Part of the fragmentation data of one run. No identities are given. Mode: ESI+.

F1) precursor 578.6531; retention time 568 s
mz[95.0932]=10
mz[97.1101]=4
mz[239.2624]=5
mz[256.3018]=6
mz[269.3058]=4
mz[282.3106]=9
mz[296.3268]=7
mz[300.3259]=35
mz[313.2818]=6
mz[323.3379]=7
mz[324.3578]=15
mz[326.3412]=5
mz[326.3701]=9
mz[352.3839]=4
mz[353.4165]=5
mz[562.6149]=5
mz[576.6462]=21
mz[578.6483]=100

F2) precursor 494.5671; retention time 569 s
mz[113.0887]=4
mz[123.0474]=3
mz[210.1575]=4
mz[282.3114]=4
mz[291.0848]=3
mz[296.3310]=6
mz[300.3274]=7
mz[309.8175]=4
mz[316.8062]=3
mz[336.8059]=5
mz[338.3813]=7
mz[354.3896]=3
mz[356.3835]=4
mz[363.7851]=4
mz[408.4583]=3
mz[426.8108]=5
mz[492.5469]=4
mz[494.5645]=100

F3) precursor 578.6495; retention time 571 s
mz[163.1526]=5
mz[239.2335]=7
mz[267.2666]=10
mz[268.2979]=6
mz[270.3114]=11
mz[282.2752]=4
mz[282.3123]=8
mz[295.3015]=7
mz[296.3324]=4
mz[300.3204]=10
mz[324.3628]=9
mz[326.3330]=6
mz[326.3797]=4
mz[562.6191]=5
mz[563.5786]=3
mz[575.4075]=8
mz[576.6411]=18
mz[578.6528]=100

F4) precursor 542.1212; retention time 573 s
mz[167.0570]=6
mz[169.0566]=3
mz[226.0513]=2
mz[227.0400]=2
mz[241.0912]=2
mz[299.0615]=3
mz[300.0611]=6
mz[301.0580]=8
mz[302.0636]=4
mz[303.0576]=3
mz[311.2955]=2
mz[346.9695]=3
mz[348.9660]=2
mz[418.0305]=2
mz[538.6194]=8
mz[539.6190]=11
mz[540.6127]=3
mz[542.1204]=100

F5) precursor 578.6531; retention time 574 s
mz[97.1063]=19
mz[149.0474]=19
mz[225.0417]=23
mz[239.2363]=35
mz[256.3026]=20
mz[267.2598]=19
mz[267.2826]=22
mz[270.3092]=25
mz[282.3126]=18
mz[296.3249]=33
mz[299.0623]=79
mz[300.0654]=22
mz[300.3260]=79
mz[324.3588]=43
mz[326.3786]=49
mz[362.9948]=19
mz[576.5746]=23
mz[576.6409]=100

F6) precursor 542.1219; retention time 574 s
mz[147.0687]=3
mz[167.0593]=5
mz[168.0591]=4
mz[169.0525]=5
mz[227.0441]=3
mz[284.0392]=4
mz[286.3337]=3
mz[299.0590]=3
mz[300.0637]=5
mz[301.0610]=11
mz[302.0595]=5
mz[303.0553]=3
mz[347.9818]=3
mz[538.6208]=20
mz[539.6230]=23
mz[540.5333]=3
mz[540.6207]=3
mz[542.1214]=100

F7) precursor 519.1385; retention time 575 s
mz[123.0429]=17
mz[125.1219]=21
mz[149.0483]=19
mz[153.0989]=19
mz[155.1442]=17
mz[163.1220]=28
mz[167.0680]=31
mz[225.0459]=42
mz[270.3154]=28
mz[283.0283]=42
mz[298.3433]=26
mz[299.0637]=100
mz[301.0805]=21
mz[344.9840]=26
mz[358.1214]=21
mz[516.3876]=23
mz[517.3545]=33
mz[517.3796]=32

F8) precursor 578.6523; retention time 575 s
mz[239.2350]=5
mz[254.2861]=5
mz[268.3010]=8
mz[270.3202]=8
mz[282.2828]=4
mz[295.3066]=3
mz[296.3332]=6
mz[299.0562]=5
mz[300.3332]=17
mz[324.3584]=9
mz[325.3745]=3
mz[326.3773]=4
mz[328.3608]=3
mz[340.3946]=6
mz[352.4031]=5
mz[562.6259]=4
mz[576.6472]=19
mz[578.6504]=100

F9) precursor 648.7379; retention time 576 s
mz[155.1577]=3
mz[161.0263]=2
mz[173.0780]=3
mz[258.0956]=2
mz[282.3280]=3
mz[284.2927]=3
mz[297.3391]=3
mz[322.3070]=3
mz[372.3105]=2
mz[521.5169]=3
mz[564.6341]=3
mz[592.6683]=3
mz[608.6523]=2
mz[632.6741]=3
mz[646.7181]=18
mz[648.7346]=100

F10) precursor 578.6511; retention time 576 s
mz[121.1093]=25
mz[167.0351]=13
mz[267.2773]=13
mz[268.3026]=19
mz[270.3152]=19
mz[284.3265]=13
mz[295.3076]=15
mz[296.2930]=17
mz[296.3249]=32
mz[300.3246]=100
mz[301.3282]=16
mz[324.3598]=47
mz[326.3742]=20
mz[327.3813]=15
mz[520.5788]=13
mz[562.6182]=14
mz[563.6287]=13
mz[576.6460]=48

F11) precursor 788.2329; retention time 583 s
mz[173.1181]=4
mz[184.0749]=100
mz[185.0819]=8
mz[223.0654]=6
mz[225.0431]=5
mz[237.0772]=15
mz[285.0100]=9
mz[299.0622]=19
mz[300.0632]=6
mz[355.0636]=21
mz[359.0268]=14
mz[360.0241]=5
mz[371.1002]=10
mz[373.0834]=6
mz[415.0316]=5
mz[429.0901]=5
mz[430.0911]=4
mz[445.1250]=5

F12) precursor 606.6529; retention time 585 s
mz[181.0807]=2
mz[267.2726]=5
mz[268.2640]=2
mz[282.3181]=5
mz[286.3252]=2
mz[296.3331]=10
mz[298.3369]=3
mz[323.3275]=12
mz[324.3282]=5
mz[324.3625]=3
mz[326.3844]=3
mz[352.3917]=15
mz[353.3995]=3
mz[590.6402]=5
mz[591.6590]=3
mz[604.6406]=4
mz[604.6841]=3
mz[606.6540]=100

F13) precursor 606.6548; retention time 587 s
mz[109.1030]=3
mz[249.0141]=2
mz[267.2673]=9
mz[282.3144]=5
mz[284.3373]=2
mz[296.3311]=12
mz[299.3081]=2
mz[300.3237]=4
mz[323.3231]=5
mz[324.3229]=4
mz[326.3783]=6
mz[352.3958]=12
mz[356.3891]=3
mz[590.6251]=3
mz[590.6614]=3
mz[604.6352]=5
mz[604.6807]=4
mz[606.6544]=100

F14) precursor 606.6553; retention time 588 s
mz[267.2588]=5
mz[282.3101]=4
mz[284.3275]=3
mz[296.3314]=15
mz[300.3254]=3
mz[323.3300]=12
mz[324.3293]=2
mz[326.3803]=5
mz[338.3783]=3
mz[340.3921]=2
mz[352.3921]=12
mz[353.4052]=2
mz[356.3842]=4
mz[588.6336]=3
mz[590.6360]=3
mz[591.6310]=3
mz[604.6729]=10
mz[606.6524]=100

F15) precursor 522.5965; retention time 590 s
mz[210.2239]=2
mz[225.0461]=3
mz[254.2958]=2
mz[267.2694]=6
mz[268.3006]=15
mz[269.2972]=4
mz[270.3188]=3
mz[271.3253]=3
mz[282.3137]=2
mz[283.3228]=3
mz[296.3311]=12
mz[312.3457]=2
mz[314.3012]=2
mz[328.3589]=10
mz[370.4073]=4
mz[437.4892]=3
mz[520.5815]=9
mz[522.5953]=100

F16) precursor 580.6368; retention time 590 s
mz[239.2272]=8
mz[267.2698]=9
mz[282.3177]=12
mz[283.3174]=6
mz[284.3305]=7
mz[296.3328]=11
mz[300.3247]=34
mz[301.3083]=4
mz[323.3403]=5
mz[324.3628]=14
mz[325.3583]=5
mz[326.3780]=5
mz[328.3503]=7
mz[338.3727]=10
mz[352.3899]=10
mz[562.6292]=4
mz[578.6447]=100
mz[580.6362]=86

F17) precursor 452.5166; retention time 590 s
mz[174.1919]=2
mz[200.2335]=4
mz[214.1349]=3
mz[259.1137]=3
mz[273.8111]=2
mz[282.3177]=4
mz[284.3298]=3
mz[296.2860]=2
mz[300.3250]=69
mz[301.3307]=9
mz[303.8183]=3
mz[312.3664]=2
mz[338.3800]=6
mz[356.3919]=7
mz[357.3813]=4
mz[413.2585]=4
mz[452.5164]=100

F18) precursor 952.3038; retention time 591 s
mz[167.0599]=12
mz[239.0920]=12
mz[299.0566]=18
mz[355.0667]=31
mz[356.0669]=17
mz[359.0274]=15
mz[373.0817]=16
mz[429.0929]=19
mz[433.0728]=38
mz[434.0683]=14
mz[467.1010]=32
mz[468.0920]=21
mz[541.1155]=100
mz[542.1191]=44
mz[543.1204]=18
mz[615.1217]=12
mz[615.1696]=12
mz[616.1474]=12

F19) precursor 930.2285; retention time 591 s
mz[223.0647]=10
mz[299.0614]=17
mz[300.0605]=10
mz[301.0573]=10
mz[355.0709]=26
mz[356.0687]=24
mz[357.0668]=26
mz[358.0677]=9
mz[359.0262]=14
mz[360.0279]=8
mz[361.0267]=13
mz[371.0976]=9
mz[372.1027]=6
mz[373.0954]=9
mz[429.0846]=6
mz[430.0869]=7
mz[431.0861]=12
mz[930.2266]=100

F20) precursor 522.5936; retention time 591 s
mz[242.2843]=5
mz[254.2842]=2
mz[267.2639]=4
mz[268.3029]=7
mz[270.3130]=8
mz[272.2953]=2
mz[282.3229]=3
mz[294.3163]=2
mz[296.3268]=7
mz[328.3571]=13
mz[329.3710]=2
mz[338.3760]=2
mz[355.1618]=2
mz[356.3895]=3
mz[357.3903]=3
mz[370.4075]=3
mz[520.5774]=6
mz[522.5945]=100

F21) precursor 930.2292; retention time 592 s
mz[223.0636]=12
mz[285.0044]=9
mz[299.0617]=30
mz[301.0632]=24
mz[355.0686]=25
mz[356.0659]=32
mz[357.0672]=37
mz[358.0640]=11
mz[359.0268]=18
mz[359.0619]=9
mz[360.0320]=12
mz[361.0222]=18
mz[371.1000]=18
mz[373.0948]=15
mz[429.0927]=9
mz[430.0864]=11
mz[431.0913]=10
mz[930.2273]=100

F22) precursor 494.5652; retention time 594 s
mz[180.0934]=2
mz[184.2051]=3
mz[225.0493]=3
mz[242.2877]=9
mz[254.0641]=4
mz[261.7151]=3
mz[270.8892]=3
mz[281.1345]=3
mz[296.3393]=4
mz[300.3289]=3
mz[318.7966]=4
mz[326.3702]=3
mz[336.8055]=7
mz[338.3716]=7
mz[340.3925]=10
mz[366.4033]=3
mz[492.2651]=3
mz[494.5630]=100

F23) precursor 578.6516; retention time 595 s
mz[237.1083]=5
mz[267.2701]=6
mz[268.3045]=6
mz[270.3154]=11
mz[282.3141]=4
mz[297.3353]=3
mz[298.3481]=4
mz[300.3265]=20
mz[301.3306]=4
mz[310.3506]=5
mz[324.3410]=4
mz[325.3673]=5
mz[326.3763]=4
mz[338.3735]=5
mz[562.6251]=4
mz[575.4066]=4
mz[576.6359]=23
mz[578.6526]=100

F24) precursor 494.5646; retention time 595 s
mz[221.0073]=3
mz[254.2776]=5
mz[268.3053]=4
mz[269.2929]=3
mz[284.3181]=4
mz[297.3293]=3
mz[300.3229]=5
mz[318.7983]=5
mz[325.3575]=3
mz[334.2574]=4
mz[334.8113]=3
mz[336.8093]=5
mz[338.3721]=6
mz[340.3951]=7
mz[341.3932]=3
mz[343.8243]=3
mz[408.4103]=4
mz[494.5641]=100

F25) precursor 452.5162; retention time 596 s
mz[170.9949]=3
mz[214.2301]=3
mz[238.1070]=3
mz[284.3003]=3
mz[284.3294]=3
mz[300.3238]=34
mz[301.3189]=5
mz[326.8203]=4
mz[335.1751]=2
mz[356.3831]=12
mz[357.3965]=4
mz[413.2630]=3
mz[450.3946]=3
mz[452.5177]=100

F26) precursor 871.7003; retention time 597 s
mz[207.1074]=11
mz[225.0495]=6
mz[392.3090]=6
mz[435.2465]=6
mz[447.3372]=7
mz[487.3347]=12
mz[501.3711]=8
mz[537.4729]=5
mz[560.3697]=7
mz[560.4618]=9
mz[573.3762]=5
mz[577.5123]=5
mz[593.2552]=7
mz[743.5830]=100
mz[744.5046]=5
mz[744.5856]=42
mz[745.5933]=15
mz[871.6940]=14

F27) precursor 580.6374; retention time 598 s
mz[97.1086]=6
mz[237.1170]=7
mz[267.2715]=7
mz[268.3015]=11
mz[281.3040]=6
mz[282.3124]=8
mz[284.3277]=8
mz[295.3040]=10
mz[296.3309]=16
mz[297.3427]=8
mz[300.3278]=39
mz[301.3240]=13
mz[324.3687]=17
mz[338.3747]=7
mz[352.3922]=8
mz[562.6292]=10
mz[578.6413]=100
mz[580.6359]=100

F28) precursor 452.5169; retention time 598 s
mz[100.1208]=3
mz[132.1300]=2
mz[143.0072]=2
mz[187.0366]=3
mz[191.0680]=2
mz[231.0662]=2
mz[282.3010]=3
mz[296.3222]=2
mz[300.3250]=23
mz[301.3323]=7
mz[348.2244]=3
mz[355.3271]=2
mz[356.3959]=3
mz[397.3251]=2
mz[431.3481]=3
mz[432.8072]=2
mz[452.5166]=100

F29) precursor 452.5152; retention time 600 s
mz[177.0620]=3
mz[179.0876]=3
mz[200.2393]=4
mz[251.1238]=3
mz[268.3179]=4
mz[282.3058]=4
mz[286.2973]=2
mz[300.3235]=34
mz[301.3237]=7
mz[356.3873]=9
mz[357.3902]=5
mz[395.1159]=3
mz[452.5173]=100

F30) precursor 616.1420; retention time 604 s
mz[167.0572]=58
mz[239.0944]=59
mz[240.0953]=31
mz[241.0926]=62
mz[285.0125]=24
mz[286.0075]=33
mz[287.0081]=27
mz[288.0087]=29
mz[299.0599]=42
mz[300.0622]=43
mz[301.0622]=59
mz[302.0580]=38
mz[355.0727]=38
mz[356.0683]=49
mz[357.0672]=100
mz[358.0691]=77
mz[359.0653]=43
mz[616.1390]=37

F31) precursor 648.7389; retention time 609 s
mz[197.0784]=3
mz[216.1441]=2
mz[292.1350]=3
mz[300.3240]=3
mz[324.3671]=3
mz[328.3522]=6
mz[338.3297]=3
mz[338.3727]=5
mz[340.3936]=5
mz[355.0711]=3
mz[442.2157]=2
mz[458.3925]=3
mz[646.7275]=14
mz[648.7345]=100

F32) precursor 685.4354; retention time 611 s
mz[553.3274]=1
mz[685.4359]=100

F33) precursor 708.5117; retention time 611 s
mz[439.2020]=17
mz[440.2084]=4
mz[495.2653]=90
mz[496.2686]=26
mz[497.2732]=5
mz[551.3282]=100
mz[552.3336]=36
mz[553.3351]=8
mz[607.3928]=74
mz[608.3954]=41
mz[609.3940]=8
mz[663.4532]=46
mz[664.4550]=21
mz[665.4645]=6

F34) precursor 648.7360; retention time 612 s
mz[107.0932]=4
mz[197.0827]=4
mz[221.0562]=4
mz[239.2555]=4
mz[253.1570]=4
mz[282.3039]=5
mz[310.3128]=5
mz[312.2957]=4
mz[326.3899]=4
mz[328.3628]=10
mz[340.3802]=8
mz[450.5025]=4
mz[466.3799]=4
mz[646.7172]=26
mz[648.7348]=100

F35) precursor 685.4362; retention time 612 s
mz[685.4357]=100

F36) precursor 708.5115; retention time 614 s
mz[439.1993]=21
mz[440.2079]=6
mz[495.2644]=99
mz[496.2664]=31
mz[497.2815]=5
mz[551.3286]=100
mz[552.3314]=35
mz[553.3405]=9
mz[607.3899]=76
mz[608.3945]=31
mz[609.3981]=6
mz[663.4520]=44
mz[664.4594]=23
mz[665.4595]=5

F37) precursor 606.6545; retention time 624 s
mz[267.2711]=7
mz[270.3148]=3
mz[282.3123]=2
mz[284.2975]=9
mz[296.3330]=11
mz[297.3330]=2
mz[300.3201]=2
mz[303.0133]=2
mz[323.3347]=5
mz[324.3625]=2
mz[328.3559]=2
mz[340.3894]=3
mz[352.3910]=9
mz[353.3934]=3
mz[354.3759]=2
mz[590.6603]=6
mz[604.6762]=5
mz[606.6536]=100

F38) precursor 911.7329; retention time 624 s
mz[337.2346]=24
mz[377.2634]=28
mz[401.2597]=15
mz[461.3564]=45
mz[485.3514]=32
mz[505.3517]=17
mz[544.3848]=15
mz[597.4839]=23
mz[656.5016]=61
mz[657.4960]=21
mz[669.5040]=27
mz[670.5122]=19
mz[739.5822]=47
mz[740.5981]=38
mz[757.5892]=20
mz[893.7203]=31
mz[894.7232]=26
mz[911.7345]=100

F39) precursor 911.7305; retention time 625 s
mz[181.0489]=14
mz[449.2847]=17
mz[461.3588]=52
mz[462.3618]=21
mz[485.3576]=18
mz[545.3843]=20
mz[559.4005]=15
mz[597.4809]=21
mz[598.4890]=25
mz[656.5023]=56
mz[669.5045]=26
mz[739.5848]=37
mz[740.5867]=36
mz[757.5892]=17
mz[758.6010]=18
mz[769.5847]=23
mz[893.7300]=24
mz[911.7372]=100

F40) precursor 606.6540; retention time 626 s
mz[109.1058]=4
mz[267.2629]=5
mz[268.2750]=4
mz[282.3110]=4
mz[284.2925]=11
mz[284.3299]=8
mz[285.3365]=3
mz[296.3294]=4
mz[299.0566]=3
mz[300.3183]=4
mz[323.3341]=5
mz[352.3932]=15
mz[353.4138]=3
mz[356.3822]=3
mz[590.6621]=4
mz[604.6228]=3
mz[604.6797]=6
mz[606.6547]=100

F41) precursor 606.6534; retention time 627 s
mz[267.2643]=10
mz[268.2705]=4
mz[284.2912]=13
mz[284.3282]=7
mz[285.2967]=5
mz[296.3305]=9
mz[300.3230]=3
mz[323.3314]=15
mz[324.3271]=4
mz[328.3550]=4
mz[352.3570]=6
mz[352.3958]=9
mz[354.3769]=3
mz[355.0798]=4
mz[590.6623]=6
mz[591.6647]=4
mz[604.6880]=5
mz[606.6534]=100

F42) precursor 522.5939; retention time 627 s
mz[196.2255]=2
mz[255.2804]=3
mz[268.3104]=2
mz[270.3160]=11
mz[282.3156]=14
mz[284.3260]=3
mz[296.3247]=4
mz[328.3599]=25
mz[329.3548]=6
mz[351.1843]=2
mz[352.3518]=11
mz[352.3957]=4
mz[353.3592]=3
mz[356.3864]=9
mz[370.3660]=11
mz[506.5432]=3
mz[520.5850]=7
mz[522.5909]=100

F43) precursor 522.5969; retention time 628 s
mz[253.9557]=3
mz[256.2979]=3
mz[267.2641]=3
mz[268.2953]=7
mz[270.3096]=6
mz[282.3190]=4
mz[284.3284]=2
mz[296.3244]=2
mz[300.3231]=6
mz[310.3541]=3
mz[311.3591]=2
mz[323.3270]=2
mz[328.3544]=13
mz[352.3571]=5
mz[354.3711]=3
mz[370.3709]=5
mz[520.5753]=5
mz[522.5941]=100

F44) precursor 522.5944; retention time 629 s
mz[239.2341]=4
mz[267.2738]=3
mz[268.2967]=4
mz[269.3006]=3
mz[270.3131]=8
mz[271.3237]=3
mz[272.2970]=3
mz[282.3217]=9
mz[296.3329]=4
mz[312.3573]=2
mz[328.3565]=19
mz[352.3471]=4
mz[353.3659]=3
mz[356.3773]=4
mz[370.3612]=7
mz[506.5428]=2
mz[520.5876]=6
mz[522.5947]=100

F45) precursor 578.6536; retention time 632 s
mz[99.0854]=16
mz[216.2374]=18
mz[239.2339]=18
mz[254.2461]=20
mz[259.1913]=19
mz[268.2929]=22
mz[270.2735]=19
mz[270.3115]=29
mz[282.3158]=23
mz[295.2986]=20
mz[296.3243]=28
mz[300.3241]=100
mz[301.3282]=18
mz[324.3604]=25
mz[326.3775]=70
mz[426.4529]=19
mz[575.4023]=18
mz[576.6498]=61

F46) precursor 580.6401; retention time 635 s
mz[239.2365]=8
mz[256.2933]=6
mz[268.3065]=6
mz[282.2707]=10
mz[282.3052]=8
mz[283.3206]=5
mz[296.3367]=13
mz[299.2982]=10
mz[300.3225]=33
mz[301.3362]=11
mz[324.3549]=15
mz[327.3887]=5
mz[352.3847]=7
mz[426.4662]=6
mz[537.5447]=6
mz[578.5552]=7
mz[578.6530]=100
mz[580.6344]=89

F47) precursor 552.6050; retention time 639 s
mz[267.2692]=21
mz[268.2712]=7
mz[272.2945]=7
mz[282.3159]=9
mz[284.3347]=7
mz[296.3290]=75
mz[297.3317]=14
mz[298.3213]=3
mz[298.3439]=4
mz[300.3174]=9
mz[356.3872]=29
mz[357.3938]=16
mz[396.2124]=3
mz[534.6000]=10
mz[535.6010]=4
mz[549.5977]=4
mz[550.6196]=93
mz[552.6049]=100

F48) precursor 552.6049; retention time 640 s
mz[98.0819]=3
mz[254.2853]=3
mz[267.2682]=16
mz[270.3199]=4
mz[272.2985]=9
mz[282.3120]=7
mz[284.3355]=5
mz[296.3308]=63
mz[297.3344]=10
mz[298.3088]=4
mz[299.3494]=3
mz[300.3248]=8
mz[356.3842]=21
mz[357.3919]=4
mz[534.6060]=9
mz[535.6033]=3
mz[550.6224]=100
mz[552.6047]=96

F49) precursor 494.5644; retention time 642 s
mz[111.0773]=3
mz[172.1703]=2
mz[181.0495]=4
mz[189.0600]=3
mz[199.0347]=3
mz[209.0767]=3
mz[219.0295]=3
mz[240.2700]=2
mz[242.2909]=3
mz[284.3334]=7
mz[300.3247]=18
mz[342.3743]=2
mz[354.3387]=3
mz[385.1516]=2
mz[408.4569]=2
mz[492.4952]=2
mz[492.5504]=7
mz[494.5639]=100

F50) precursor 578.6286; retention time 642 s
mz[267.2656]=20
mz[268.2270]=16
mz[268.3000]=28
mz[270.3127]=25
mz[270.3401]=20
mz[282.3190]=27
mz[295.2980]=19
mz[296.3312]=31
mz[300.3232]=100
mz[301.3262]=31
mz[324.3609]=41
mz[326.3820]=33
mz[328.3563]=18
mz[338.3670]=17
mz[352.3853]=21
mz[562.6193]=36
mz[575.4249]=26
mz[576.6368]=33

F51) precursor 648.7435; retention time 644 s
mz[328.3567]=8
mz[336.3661]=5
mz[340.3907]=5
mz[341.4161]=5
mz[646.7169]=5
mz[648.7355]=100

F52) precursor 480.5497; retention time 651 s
mz[181.1693]=4
mz[256.2976]=10
mz[282.0427]=4
mz[311.2118]=5
mz[356.3846]=10
mz[367.8275]=5
mz[478.5120]=5
mz[480.5478]=100

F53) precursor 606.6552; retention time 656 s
mz[178.0571]=4
mz[267.2643]=5
mz[268.2713]=4
mz[282.3120]=4
mz[284.3257]=9
mz[286.3204]=4
mz[294.3441]=4
mz[296.3302]=15
mz[303.0328]=4
mz[324.3779]=5
mz[338.3932]=4
mz[340.3867]=4
mz[342.3122]=4
mz[352.3881]=9
mz[588.6467]=6
mz[604.3447]=5
mz[604.6369]=8
mz[606.6569]=100

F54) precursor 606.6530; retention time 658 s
mz[205.1210]=5
mz[267.2565]=9
mz[268.2696]=8
mz[284.3055]=11
mz[296.3317]=8
mz[298.3000]=5
mz[310.3373]=5
mz[322.3523]=6
mz[323.3348]=6
mz[326.3849]=5
mz[328.3561]=8
mz[352.3916]=12
mz[353.3976]=7
mz[533.3470]=6
mz[590.6476]=6
mz[603.6555]=5
mz[604.6250]=8
mz[606.6556]=100

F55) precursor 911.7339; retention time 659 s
mz[223.0643]=12
mz[240.0594]=11
mz[317.2057]=11
mz[335.2271]=14
mz[359.0298]=12
mz[461.3584]=12
mz[577.5247]=13
mz[671.5192]=11
mz[741.6127]=11
mz[781.6022]=38
mz[782.5941]=12
mz[795.6771]=10
mz[823.6354]=100
mz[824.6520]=35
mz[825.6461]=14
mz[893.7148]=34
mz[894.7361]=18
mz[911.7239]=40

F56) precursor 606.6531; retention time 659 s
mz[267.2698]=5
mz[270.3195]=4
mz[284.2932]=5
mz[296.3313]=15
mz[298.3158]=5
mz[299.0548]=4
mz[323.3094]=6
mz[352.3945]=9
mz[356.0522]=5
mz[371.3913]=5
mz[604.6758]=14
mz[606.6530]=100

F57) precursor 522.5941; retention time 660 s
mz[135.1285]=6
mz[167.0541]=5
mz[268.3018]=5
mz[269.2924]=4
mz[270.3167]=12
mz[282.3108]=6
mz[284.3317]=9
mz[310.3469]=5
mz[328.3574]=28
mz[329.3609]=4
mz[338.3867]=5
mz[367.3754]=5
mz[506.5728]=6
mz[520.5790]=5
mz[522.5956]=100

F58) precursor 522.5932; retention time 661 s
mz[185.1662]=4
mz[254.2576]=4
mz[268.3032]=7
mz[270.3091]=7
mz[284.3316]=6
mz[285.3286]=4
mz[312.3556]=4
mz[328.3567]=18
mz[329.3605]=6
mz[336.3756]=5
mz[352.3603]=4
mz[356.3868]=11
mz[506.5568]=4
mz[520.5282]=6
mz[520.5728]=5
mz[522.5945]=100

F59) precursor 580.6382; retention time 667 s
mz[267.2685]=13
mz[270.3147]=11
mz[272.2932]=7
mz[296.3273]=11
mz[300.3242]=49
mz[301.3297]=12
mz[313.3726]=7
mz[324.3646]=19
mz[325.3668]=17
mz[328.3654]=7
mz[338.3732]=12
mz[339.3860]=8
mz[352.3920]=16
mz[492.5512]=6
mz[562.6402]=10
mz[563.6354]=7
mz[578.6541]=100
mz[580.6346]=79

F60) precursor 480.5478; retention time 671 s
mz[115.9663]=3
mz[149.0249]=3
mz[175.0302]=3
mz[228.2796]=2
mz[256.2976]=4
mz[282.3103]=5
mz[283.2566]=2
mz[283.3063]=2
mz[284.3309]=3
mz[286.3160]=2
mz[310.1358]=2
mz[325.1588]=2
mz[338.3840]=3
mz[356.3883]=12
mz[357.3871]=5
mz[382.4353]=3
mz[480.5481]=100

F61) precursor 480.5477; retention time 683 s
mz[156.1360]=6
mz[160.0137]=5
mz[212.2407]=5
mz[256.3078]=5
mz[265.1437]=5
mz[356.3894]=15
mz[357.3840]=7
mz[480.5438]=100

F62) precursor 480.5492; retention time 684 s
mz[189.0017]=4
mz[191.0710]=5
mz[205.0009]=4
mz[256.3132]=4
mz[282.3121]=6
mz[356.3907]=7
mz[417.2449]=5
mz[435.3528]=4
mz[478.2881]=7
mz[478.5278]=4
mz[480.5489]=100

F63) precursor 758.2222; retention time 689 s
mz[167.0583]=54
mz[225.0429]=28
mz[239.0956]=40
mz[240.0954]=12
mz[281.0513]=22
mz[299.0620]=100
mz[300.0629]=39
mz[301.0598]=14
mz[344.9724]=10
mz[355.0697]=31
mz[356.0709]=13
mz[359.0287]=56
mz[360.0282]=25
mz[415.0358]=23
mz[416.0419]=11
mz[429.0877]=16
mz[430.0838]=10
mz[503.1069]=16

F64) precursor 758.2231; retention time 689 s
mz[149.0480]=17
mz[167.0569]=49
mz[225.0450]=31
mz[239.0968]=38
mz[240.0964]=16
mz[241.0944]=8
mz[281.0505]=13
mz[285.0108]=10
mz[299.0616]=100
mz[300.0607]=25
mz[301.0617]=14
mz[344.9731]=11
mz[355.0708]=39
mz[359.0291]=53
mz[360.0286]=14
mz[415.0342]=26
mz[416.0387]=14
mz[429.0873]=13

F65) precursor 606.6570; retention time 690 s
mz[99.0849]=2
mz[123.1215]=2
mz[193.0938]=2
mz[267.2615]=4
mz[282.3202]=2
mz[284.2968]=9
mz[285.2965]=2
mz[296.3292]=9
mz[323.3239]=2
mz[324.3569]=3
mz[327.3340]=2
mz[328.3592]=5
mz[340.3980]=2
mz[352.3880]=5
mz[357.3952]=2
mz[590.6593]=3
mz[604.6478]=3
mz[606.6558]=100

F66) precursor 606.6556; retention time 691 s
mz[147.1258]=4
mz[247.8749]=2
mz[268.2665]=3
mz[270.2868]=2
mz[282.3125]=3
mz[284.2921]=3
mz[285.3291]=2
mz[296.3282]=5
mz[300.3187]=3
mz[312.3707]=2
mz[323.3372]=3
mz[324.3341]=3
mz[328.3629]=2
mz[352.3936]=9
mz[356.3973]=4
mz[590.6644]=5
mz[604.6392]=4
mz[606.6552]=100

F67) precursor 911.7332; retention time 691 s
mz[317.2133]=12
mz[525.3820]=8
mz[527.3722]=8
mz[573.3640]=8
mz[574.3987]=8
mz[599.5048]=17
mz[600.5129]=8
mz[685.5374]=14
mz[781.6424]=10
mz[782.6362]=40
mz[783.6129]=100
mz[784.6208]=30
mz[785.6196]=10
mz[786.6481]=7
mz[823.6520]=20
mz[825.6531]=8
mz[894.7352]=10
mz[911.7358]=17

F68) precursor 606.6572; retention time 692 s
mz[125.1398]=2
mz[212.1689]=2
mz[267.2683]=7
mz[268.2687]=3
mz[284.2917]=5
mz[284.3321]=4
mz[296.3323]=9
mz[298.3170]=3
mz[300.3341]=3
mz[323.3257]=3
mz[324.3289]=3
mz[328.3629]=4
mz[338.3745]=4
mz[340.3946]=4
mz[352.3902]=4
mz[354.3758]=5
mz[590.6480]=6
mz[606.6569]=100

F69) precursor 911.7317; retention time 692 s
mz[207.1044]=13
mz[447.3444]=10
mz[461.3595]=13
mz[501.3541]=26
mz[527.3755]=19
mz[599.5141]=23
mz[655.4813]=11
mz[658.5038]=11
mz[671.5210]=17
mz[727.5762]=11
mz[781.6374]=19
mz[782.6389]=41
mz[783.5461]=16
mz[783.6084]=100
mz[784.6168]=53
mz[785.6048]=10
mz[893.7332]=16
mz[911.7322]=22

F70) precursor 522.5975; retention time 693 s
mz[109.1100]=4
mz[239.2396]=5
mz[267.2645]=4
mz[268.2992]=7
mz[270.3167]=6
mz[282.3194]=5
mz[284.3355]=3
mz[296.3252]=5
mz[357.3944]=4
mz[395.4076]=3
mz[519.3181]=3
mz[520.5795]=16
mz[522.5934]=100

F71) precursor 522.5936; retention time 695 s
mz[175.1001]=2
mz[223.1071]=2
mz[268.2975]=5
mz[270.3131]=13
mz[281.2847]=2
mz[282.3183]=5
mz[296.3291]=4
mz[297.3432]=2
mz[311.3515]=3
mz[312.3669]=4
mz[323.1406]=2
mz[323.3264]=3
mz[328.3590]=8
mz[356.3896]=4
mz[397.4704]=2
mz[434.2697]=3
mz[520.5811]=7
mz[522.5930]=100

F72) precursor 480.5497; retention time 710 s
mz[187.1177]=2
mz[191.0072]=3
mz[229.2715]=2
mz[232.0311]=3
mz[256.3028]=8
mz[282.3087]=5
mz[310.3490]=5
mz[312.3400]=4
mz[312.3690]=3
mz[313.3645]=3
mz[328.3559]=43
mz[329.3526]=5
mz[337.3788]=3
mz[356.3872]=11
mz[357.3886]=3
mz[480.5480]=100

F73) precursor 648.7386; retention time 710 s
mz[151.1502]=6
mz[187.0262]=4
mz[205.1949]=5
mz[286.3095]=6
mz[340.3792]=8
mz[340.4041]=9
mz[345.1975]=4
mz[628.6492]=6
mz[632.5920]=5
mz[646.7102]=9
mz[646.7429]=7
mz[648.7352]=100

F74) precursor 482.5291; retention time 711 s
mz[147.0479]=6
mz[159.0040]=4
mz[172.2044]=4
mz[244.2773]=7
mz[256.2968]=11
mz[282.3148]=9
mz[310.3529]=15
mz[312.3471]=5
mz[328.2844]=6
mz[328.3560]=81
mz[329.3600]=30
mz[336.3644]=4
mz[338.3786]=9
mz[342.3905]=4
mz[356.3912]=22
mz[357.3187]=4
mz[480.5487]=100
mz[480.7107]=4

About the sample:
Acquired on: maXis
Run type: blank
Study: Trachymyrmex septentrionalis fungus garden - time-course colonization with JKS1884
